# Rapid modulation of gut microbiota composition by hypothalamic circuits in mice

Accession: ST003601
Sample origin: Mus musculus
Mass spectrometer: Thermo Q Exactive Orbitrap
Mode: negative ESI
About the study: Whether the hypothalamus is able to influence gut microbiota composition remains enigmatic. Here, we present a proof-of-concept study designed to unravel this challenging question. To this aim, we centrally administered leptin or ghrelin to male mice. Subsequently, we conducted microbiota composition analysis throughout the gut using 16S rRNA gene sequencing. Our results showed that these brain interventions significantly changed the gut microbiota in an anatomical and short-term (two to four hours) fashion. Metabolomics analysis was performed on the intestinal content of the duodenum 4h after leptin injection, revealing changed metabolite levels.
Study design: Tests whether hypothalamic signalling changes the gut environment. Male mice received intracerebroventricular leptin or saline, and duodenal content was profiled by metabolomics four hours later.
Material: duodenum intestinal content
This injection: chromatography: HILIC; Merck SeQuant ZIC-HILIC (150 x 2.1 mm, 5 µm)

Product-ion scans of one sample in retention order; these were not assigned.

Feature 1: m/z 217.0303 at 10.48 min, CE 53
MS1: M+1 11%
strong (>30%): 50.514 56.690 91.990 91.995 168.902 169.317 196.312

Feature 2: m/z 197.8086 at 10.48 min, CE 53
strong (>30%): 162.840
medium (5-30%): 91.990 160.844 197.810

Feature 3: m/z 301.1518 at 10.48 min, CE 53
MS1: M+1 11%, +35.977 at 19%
strong (>30%): 88.041 91.994 169.846 171.978 301.152

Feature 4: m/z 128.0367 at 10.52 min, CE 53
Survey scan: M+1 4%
strong (>30%): 128.037
medium (5-30%): 82.030 91.991
weak (<5%): 57.973

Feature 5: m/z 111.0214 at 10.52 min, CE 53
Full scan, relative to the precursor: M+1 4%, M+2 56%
strong (>30%): 111.021
medium (5-30%): 51.285 51.792 55.460 56.151 59.430 64.239 67.652 84.639 91.990

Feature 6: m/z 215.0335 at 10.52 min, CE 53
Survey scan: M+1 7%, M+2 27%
strong (>30%): 50.260 65.032 70.790 97.958 101.559 106.554 124.392 140.227 170.598

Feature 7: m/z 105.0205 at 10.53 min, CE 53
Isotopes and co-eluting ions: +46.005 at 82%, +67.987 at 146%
strong (>30%): 59.014 72.993 91.991 105.021
medium (5-30%): 69.081

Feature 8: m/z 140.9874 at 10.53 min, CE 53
strong (>30%): 80.966
medium (5-30%): 50.617 51.736 53.554 56.748 60.803 63.614 70.230 80.330 91.991 134.800

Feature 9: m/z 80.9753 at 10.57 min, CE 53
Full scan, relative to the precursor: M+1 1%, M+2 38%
strong (>30%): 53.914 79.099

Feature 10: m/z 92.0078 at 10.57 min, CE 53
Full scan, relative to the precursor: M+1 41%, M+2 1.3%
strong (>30%): 58.894 59.366 61.927 62.251 67.575 74.544 77.417

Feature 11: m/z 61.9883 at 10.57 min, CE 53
strong (>30%): 61.988

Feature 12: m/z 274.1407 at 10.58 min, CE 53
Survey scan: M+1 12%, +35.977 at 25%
strong (>30%): 52.955 73.041 74.025 91.991 141.102 143.120 244.129 274.141

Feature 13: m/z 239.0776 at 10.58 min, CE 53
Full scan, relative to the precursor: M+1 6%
strong (>30%): 57.606 67.992 82.337 94.971 107.782 207.657

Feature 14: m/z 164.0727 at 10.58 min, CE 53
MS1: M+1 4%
strong (>30%): 53.729 69.844 70.974 76.621 91.992 147.700 164.073

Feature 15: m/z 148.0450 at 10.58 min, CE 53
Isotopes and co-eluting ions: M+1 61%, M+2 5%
strong (>30%): 54.202 59.641 64.072 64.614 70.644 80.592 91.992 94.322 102.725 139.311

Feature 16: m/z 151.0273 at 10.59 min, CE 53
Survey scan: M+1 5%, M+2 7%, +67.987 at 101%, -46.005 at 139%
strong (>30%): 71.014 91.994 94.881 108.022 151.028

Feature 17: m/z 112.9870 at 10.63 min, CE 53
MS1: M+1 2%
strong (>30%): 68.996
weak (<5%): 76.794 85.030 97.481 105.444 112.987

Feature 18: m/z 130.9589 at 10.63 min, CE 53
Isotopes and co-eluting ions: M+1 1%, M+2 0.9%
strong (>30%): 58.310 59.052 61.373 64.658 83.778 84.878 94.176 124.625

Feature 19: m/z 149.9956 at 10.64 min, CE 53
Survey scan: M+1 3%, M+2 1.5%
strong (>30%): 91.991 123.910 133.105 149.996

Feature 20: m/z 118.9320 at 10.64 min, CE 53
strong (>30%): 59.014 59.051 69.955 114.983 114.991

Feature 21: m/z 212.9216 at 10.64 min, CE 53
strong (>30%): 59.037 75.923 91.991 114.081 128.961

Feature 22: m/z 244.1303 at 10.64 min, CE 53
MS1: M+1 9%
strong (>30%): 91.993 116.073 123.863 244.131

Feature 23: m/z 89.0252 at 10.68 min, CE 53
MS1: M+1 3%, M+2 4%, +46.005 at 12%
strong (>30%): 89.025
weak (<5%): 59.135 62.416 63.003 71.014 79.372 87.401

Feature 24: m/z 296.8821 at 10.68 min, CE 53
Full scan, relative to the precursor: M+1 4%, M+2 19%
strong (>30%): 91.990 128.961
medium (5-30%): 70.880 141.035

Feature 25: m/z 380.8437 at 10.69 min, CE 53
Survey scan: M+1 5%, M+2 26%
strong (>30%): 128.961
medium (5-30%): 60.051 81.906 91.993 206.130

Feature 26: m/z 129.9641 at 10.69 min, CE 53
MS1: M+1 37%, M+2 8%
strong (>30%): 65.886 88.041 91.993 113.081 126.951

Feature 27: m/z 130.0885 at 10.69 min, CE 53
strong (>30%): 130.089
medium (5-30%): 56.002 91.993 102.019

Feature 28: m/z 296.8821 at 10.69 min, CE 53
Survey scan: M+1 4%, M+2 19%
strong (>30%): 91.992
medium (5-30%): 53.881 54.187 70.202 203.578 222.524 250.329 258.505 279.366

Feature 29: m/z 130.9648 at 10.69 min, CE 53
strong (>30%): 58.963 71.354 73.303 91.071

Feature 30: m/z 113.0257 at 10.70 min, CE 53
strong (>30%): 68.996
medium (5-30%): 85.030
weak (<5%): 69.028

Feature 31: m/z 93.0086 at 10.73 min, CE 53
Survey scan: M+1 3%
strong (>30%): 65.004 65.057 93.011

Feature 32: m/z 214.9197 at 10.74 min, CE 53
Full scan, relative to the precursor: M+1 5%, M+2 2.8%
strong (>30%): 51.434 71.363 91.988 178.627 182.153 195.105

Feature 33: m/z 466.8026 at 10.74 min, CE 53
strong (>30%): 73.103 91.988 91.993 128.961 265.289 298.880

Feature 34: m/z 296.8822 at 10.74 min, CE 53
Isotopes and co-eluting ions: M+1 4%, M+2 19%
strong (>30%): 91.993 144.985 150.995
medium (5-30%): 55.927 83.018 127.831

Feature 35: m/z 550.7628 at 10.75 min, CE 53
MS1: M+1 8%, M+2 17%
strong (>30%): 91.990
medium (5-30%): 58.382 65.868 75.142 105.450 128.961 157.338 161.236 252.607 309.448 448.620

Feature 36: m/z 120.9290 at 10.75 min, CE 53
strong (>30%): 59.915 60.854 73.613 79.038

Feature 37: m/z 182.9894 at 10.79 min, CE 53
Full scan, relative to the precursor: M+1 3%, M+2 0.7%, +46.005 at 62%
strong (>30%): 68.996
medium (5-30%): 112.987

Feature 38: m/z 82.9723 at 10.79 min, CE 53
strong (>30%): 76.772

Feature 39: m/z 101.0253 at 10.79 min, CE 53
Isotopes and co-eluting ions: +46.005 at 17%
strong (>30%): 63.099 63.698 72.576 79.709 82.399

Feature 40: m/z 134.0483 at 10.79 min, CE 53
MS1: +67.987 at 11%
strong (>30%): 107.038 134.049
medium (5-30%): 55.056 91.992 92.026 121.972

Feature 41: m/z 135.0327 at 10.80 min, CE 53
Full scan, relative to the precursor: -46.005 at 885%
strong (>30%): 65.014 92.026 135.033
medium (5-30%): 53.061 66.010 72.913 89.025 97.067

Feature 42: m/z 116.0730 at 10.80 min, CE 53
strong (>30%): 116.073
medium (5-30%): 50.216 56.609 75.339 96.910

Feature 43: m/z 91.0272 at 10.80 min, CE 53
strong (>30%): 52.279 54.958 55.545 60.928 62.820 63.259 67.149 80.221 85.393

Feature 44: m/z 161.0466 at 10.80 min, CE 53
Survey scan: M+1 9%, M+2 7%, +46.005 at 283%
strong (>30%): 86.105 87.951 91.990 119.052

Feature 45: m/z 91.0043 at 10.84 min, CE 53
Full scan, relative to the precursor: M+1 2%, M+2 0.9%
strong (>30%): 63.427 76.288 89.227

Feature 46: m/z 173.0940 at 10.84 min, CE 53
strong (>30%): 54.138 61.273 63.129 69.959 81.099 89.025 105.522
medium (5-30%): 51.662 53.713

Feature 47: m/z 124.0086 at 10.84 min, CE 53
strong (>30%): 79.958 124.009
weak (<5%): 91.993 94.031 120.140

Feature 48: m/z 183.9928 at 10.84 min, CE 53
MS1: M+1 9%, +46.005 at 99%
strong (>30%): 68.996 69.999
medium (5-30%): 60.970 91.990

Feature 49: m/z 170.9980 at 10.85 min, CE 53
strong (>30%): 80.966
medium (5-30%): 91.992 130.063 132.839

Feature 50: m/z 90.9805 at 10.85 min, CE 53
strong (>30%): 50.014 53.293 54.423

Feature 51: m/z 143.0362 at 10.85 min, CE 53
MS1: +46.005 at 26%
strong (>30%): 54.988 59.014 120.242
